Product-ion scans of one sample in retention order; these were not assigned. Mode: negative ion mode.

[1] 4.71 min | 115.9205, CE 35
<pre>
63.0508  6
73.0439  6
97.9310  17
98.0245  8
99.9255  100
115.9204  64
</pre>

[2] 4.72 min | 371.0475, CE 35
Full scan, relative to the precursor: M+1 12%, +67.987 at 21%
<pre>
101.9406  4
108.0450  10
145.9303  6
241.0593  13
259.0701  40
303.0595  100
</pre>

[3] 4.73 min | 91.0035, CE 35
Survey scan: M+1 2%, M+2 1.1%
<pre>
51.4908  97
56.3037  100
58.1821  79
58.6594  92
59.4445  81
68.5364  99
76.8543  89
77.8831  93
</pre>

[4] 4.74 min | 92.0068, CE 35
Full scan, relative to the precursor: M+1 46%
<pre>
51.2606  70
53.6326  77
55.0211  85
59.1560  100
59.7956  70
60.3986  90
63.0464  83
65.2485  75
</pre>

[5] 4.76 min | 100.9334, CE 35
<pre>
50.0005  52
57.0343  100
100.9333  53
</pre>

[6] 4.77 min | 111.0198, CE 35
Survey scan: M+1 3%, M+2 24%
<pre>
57.3853  17
65.6798  15
69.5215  15
82.3687  14
97.4025  15
99.0332  17
101.5829  14
111.0197  100
</pre>

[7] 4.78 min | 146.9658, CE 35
<pre>
61.9880  100
102.9318  5
</pre>

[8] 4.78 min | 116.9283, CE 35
<pre>
73.0292  6
99.9255  100
116.9282  92
</pre>

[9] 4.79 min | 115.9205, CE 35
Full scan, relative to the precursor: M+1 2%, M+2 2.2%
<pre>
97.9311  11
99.9254  100
115.9204  100
</pre>

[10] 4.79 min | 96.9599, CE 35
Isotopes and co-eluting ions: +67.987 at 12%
<pre>
78.9587  30
79.9570  46
96.9598  100
</pre>

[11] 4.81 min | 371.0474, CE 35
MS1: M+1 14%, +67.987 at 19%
<pre>
101.9406  5
108.0452  6
145.9304  9
157.1729  5
226.2372  5
235.7566  5
241.0593  14
259.0692  33
279.9906  6
303.0597  100
325.0429  6
</pre>

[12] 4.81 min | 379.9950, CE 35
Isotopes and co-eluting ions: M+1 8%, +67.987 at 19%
<pre>
96.9597  100
140.1527  13
174.9558  14
206.9622  40
222.0615  14
222.1228  15
250.9522  48
282.0817  18
307.0010  19
</pre>

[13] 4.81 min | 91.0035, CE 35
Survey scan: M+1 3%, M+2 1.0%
<pre>
53.9110  84
55.1285  86
56.9532  78
58.6500  88
59.2460  94
63.3479  91
68.2143  81
74.7012  81
78.4983  86
79.2450  100
84.8960  88
</pre>

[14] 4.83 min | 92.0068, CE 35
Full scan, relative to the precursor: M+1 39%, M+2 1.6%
<pre>
54.4755  78
54.4771  84
65.1534  72
71.2551  68
74.1488  100
77.4356  81
85.5706  75
</pre>

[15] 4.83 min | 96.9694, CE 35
<pre>
78.9587  65
79.9571  100
</pre>

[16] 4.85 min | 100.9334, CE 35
<pre>
57.0343  80
57.3933  66
65.4195  53
72.4568  55
90.3756  58
93.4508  57
96.1069  62
100.9333  100
</pre>

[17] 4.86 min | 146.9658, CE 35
<pre>
61.9881  100
102.9318  4
</pre>

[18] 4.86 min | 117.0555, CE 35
<pre>
73.0292  5
99.9255  100
</pre>

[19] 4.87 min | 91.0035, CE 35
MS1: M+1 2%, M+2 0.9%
<pre>
55.8994  98
60.0776  99
67.0722  100
80.9358  92
</pre>

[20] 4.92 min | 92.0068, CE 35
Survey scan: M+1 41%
<pre>
50.1230  80
57.0222  82
59.7204  82
60.8101  100
68.7915  84
68.9393  82
78.7036  89
87.1044  81
90.2696  90
</pre>

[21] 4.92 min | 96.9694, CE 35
<pre>
78.9587  60
79.9570  100
</pre>

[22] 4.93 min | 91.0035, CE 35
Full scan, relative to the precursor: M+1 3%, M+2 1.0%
<pre>
53.5619  82
53.6982  92
58.7969  78
63.5305  79
63.9849  84
69.7818  77
70.0036  99
78.0526  100
</pre>

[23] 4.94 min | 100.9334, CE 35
<pre>
50.0688  41
57.0344  57
83.9308  40
100.9333  100
</pre>

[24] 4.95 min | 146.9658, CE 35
<pre>
61.9881  100
102.9319  4
</pre>

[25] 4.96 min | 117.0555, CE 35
<pre>
73.0292  6
99.9255  100
</pre>

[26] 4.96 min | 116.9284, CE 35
<pre>
73.0292  7
99.9255  100
116.9282  90
</pre>

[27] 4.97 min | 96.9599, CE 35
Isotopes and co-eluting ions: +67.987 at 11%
<pre>
78.9587  28
79.9571  46
96.9598  100
</pre>

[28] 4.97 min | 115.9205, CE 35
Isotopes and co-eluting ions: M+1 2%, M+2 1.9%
<pre>
74.0245  8
93.1275  7
97.9311  9
99.9255  100
105.9442  6
115.9204  75
</pre>

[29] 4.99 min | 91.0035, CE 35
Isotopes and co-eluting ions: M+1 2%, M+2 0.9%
<pre>
51.9614  89
52.1652  98
55.6511  100
56.0224  94
62.0093  98
66.3166  96
71.2545  99
79.3887  98
</pre>

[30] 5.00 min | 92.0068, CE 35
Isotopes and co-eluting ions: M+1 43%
<pre>
52.6567  92
54.7970  84
58.0635  100
59.4501  95
61.4805  97
63.6762  88
64.9505  97
65.2989  83
67.5533  93
68.1780  95
81.7891  90
</pre>

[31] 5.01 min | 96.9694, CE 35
<pre>
78.9587  59
79.9571  100
</pre>

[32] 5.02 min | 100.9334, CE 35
<pre>
50.0101  33
72.9058  29
76.9919  32
82.8684  30
83.9308  34
100.9333  100
</pre>

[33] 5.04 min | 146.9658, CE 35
<pre>
61.9880  100
</pre>

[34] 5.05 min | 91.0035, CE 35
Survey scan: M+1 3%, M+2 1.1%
<pre>
51.7681  96
57.3580  91
58.6369  100
76.9842  84
80.9633  98
</pre>

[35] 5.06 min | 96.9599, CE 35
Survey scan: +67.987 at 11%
<pre>
78.9587  30
79.9570  49
96.9598  100
</pre>

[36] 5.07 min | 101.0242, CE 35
<pre>
50.3216  69
57.0343  100
64.6325  64
101.0235  61
</pre>

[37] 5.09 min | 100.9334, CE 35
<pre>
57.0343  59
94.0092  49
100.9333  100
</pre>

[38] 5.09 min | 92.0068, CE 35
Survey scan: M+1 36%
<pre>
56.8456  73
59.2404  82
61.1383  74
62.5874  98
80.1931  79
81.0203  83
81.5579  100
</pre>

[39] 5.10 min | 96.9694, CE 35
<pre>
78.9588  61
79.9571  100
</pre>

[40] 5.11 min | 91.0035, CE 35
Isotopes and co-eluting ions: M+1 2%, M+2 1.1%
<pre>
56.2207  81
56.5927  85
60.2572  99
66.9010  89
74.8083  98
82.4271  100
82.8065  91
84.7886  89
</pre>

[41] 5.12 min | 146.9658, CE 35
<pre>
61.9880  100
</pre>

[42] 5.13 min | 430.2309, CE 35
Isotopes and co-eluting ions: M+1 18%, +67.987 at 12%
<pre>
73.0469  45
74.0244  76
138.1782  42
144.0780  100
269.0516  53
375.6837  44
386.2038  92
430.2293  77
</pre>

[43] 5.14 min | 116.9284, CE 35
<pre>
73.0292  6
99.9255  100
116.9282  83
</pre>

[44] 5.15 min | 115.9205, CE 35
<pre>
74.0245  8
99.9255  100
110.9297  6
115.9204  97
</pre>

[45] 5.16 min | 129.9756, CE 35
<pre>
61.9881  100
88.0402  7
</pre>

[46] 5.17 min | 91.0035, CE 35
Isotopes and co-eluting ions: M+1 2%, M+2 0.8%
<pre>
64.7107  82
66.6325  80
66.7421  100
72.9589  87
83.3039  92
85.6044  91
</pre>

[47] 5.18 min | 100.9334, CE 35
<pre>
82.9195  27
83.9305  29
95.9575  30
100.9334  100
</pre>

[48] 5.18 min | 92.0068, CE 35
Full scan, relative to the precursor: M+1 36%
<pre>
52.8976  90
53.9726  98
66.0728  100
</pre>

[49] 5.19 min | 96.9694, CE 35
<pre>
78.9588  69
79.9570  100
</pre>

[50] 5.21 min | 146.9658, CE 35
<pre>
61.9881  100
</pre>

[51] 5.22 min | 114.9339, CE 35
<pre>
71.0136  16
97.9310  100
110.0202  13
114.9338  79
</pre>

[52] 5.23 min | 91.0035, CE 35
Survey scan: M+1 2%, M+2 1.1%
<pre>
63.9292  91
66.6415  95
66.8546  98
70.1516  100
70.5192  97
</pre>

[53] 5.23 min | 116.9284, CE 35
<pre>
71.0499  21
73.0292  6
99.9255  100
116.9282  84
</pre>

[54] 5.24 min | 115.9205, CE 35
<pre>
70.5964  6
74.3365  6
76.5449  5
97.9311  8
99.9255  100
115.9204  73
</pre>

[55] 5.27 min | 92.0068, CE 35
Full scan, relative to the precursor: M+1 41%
<pre>
58.8141  92
69.6424  83
75.1122  88
75.5439  86
78.2244  87
78.8253  89
81.7161  100
88.7892  85
</pre>

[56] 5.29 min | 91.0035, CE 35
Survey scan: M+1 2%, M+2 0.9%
<pre>
51.7939  98
52.0650  96
56.3285  90
58.3416  99
58.9828  100
74.9240  98
</pre>

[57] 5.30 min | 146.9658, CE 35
<pre>
61.9881  100
</pre>

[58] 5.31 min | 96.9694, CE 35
<pre>
78.9588  65
79.9571  100
</pre>

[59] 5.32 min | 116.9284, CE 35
<pre>
71.0499  21
73.0291  7
99.9255  100
116.9282  86
</pre>

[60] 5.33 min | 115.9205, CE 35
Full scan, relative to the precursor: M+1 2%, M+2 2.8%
<pre>
65.9432  7
84.8888  8
85.9627  7
93.9072  8
97.9310  10
99.9255  100
115.9204  85
</pre>

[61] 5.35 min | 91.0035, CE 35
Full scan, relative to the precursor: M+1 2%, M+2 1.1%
<pre>
51.1498  84
51.4936  90
53.3741  96
54.1807  85
64.6761  81
66.9954  88
67.7998  84
85.1442  100
</pre>

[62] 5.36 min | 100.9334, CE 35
<pre>
57.0343  74
83.9306  72
86.9774  51
100.9334  100
</pre>

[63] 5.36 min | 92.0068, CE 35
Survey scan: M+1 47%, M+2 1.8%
<pre>
56.5181  82
58.9184  83
59.5040  90
70.8402  96
73.7999  89
85.3352  100
</pre>

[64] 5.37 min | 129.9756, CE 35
<pre>
61.9881  100
88.0401  7
</pre>

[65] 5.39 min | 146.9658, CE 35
<pre>
61.9881  100
</pre>

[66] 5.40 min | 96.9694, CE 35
<pre>
78.9587  64
79.9570  100
</pre>

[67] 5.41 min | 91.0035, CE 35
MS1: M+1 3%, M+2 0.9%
<pre>
50.2690  96
50.5028  81
60.9728  86
65.7732  92
66.8754  86
72.3816  100
73.0718  82
75.9465  94
80.3297  98
</pre>

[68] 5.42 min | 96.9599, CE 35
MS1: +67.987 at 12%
<pre>
78.9587  28
79.9570  48
96.9598  100
</pre>

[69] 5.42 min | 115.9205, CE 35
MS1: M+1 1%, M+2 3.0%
<pre>
67.0528  5
97.9311  11
99.9254  100
115.9204  70
</pre>

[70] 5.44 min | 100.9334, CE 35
<pre>
57.0343  60
83.9306  86
89.8982  58
100.9332  100
</pre>

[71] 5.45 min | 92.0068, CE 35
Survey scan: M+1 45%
<pre>
52.3113  87
52.5295  87
56.8040  84
64.3779  78
65.6021  100
74.5094  78
</pre>

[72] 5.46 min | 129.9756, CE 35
<pre>
61.9881  100
88.0402  7
</pre>

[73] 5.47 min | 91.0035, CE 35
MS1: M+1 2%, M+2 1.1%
<pre>
53.9606  88
67.0098  95
68.8086  100
86.8091  90
</pre>

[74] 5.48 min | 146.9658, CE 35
<pre>
61.9881  100
102.9318  5
</pre>

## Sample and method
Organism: Homo sapiens
Acquired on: Thermo Fusion Tribrid Orbitrap
Study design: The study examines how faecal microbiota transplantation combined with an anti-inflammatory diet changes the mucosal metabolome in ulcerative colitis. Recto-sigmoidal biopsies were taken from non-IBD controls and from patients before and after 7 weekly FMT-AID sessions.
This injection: clinical group: ulcerative colitis; treatment: before FMT-AID; material: colon biopsy; chromatography: Reversed phase; ACQUITY UPLC CSH C18 (100 x 1 mm, 1.7 um); factor: Pre-FMT
Project: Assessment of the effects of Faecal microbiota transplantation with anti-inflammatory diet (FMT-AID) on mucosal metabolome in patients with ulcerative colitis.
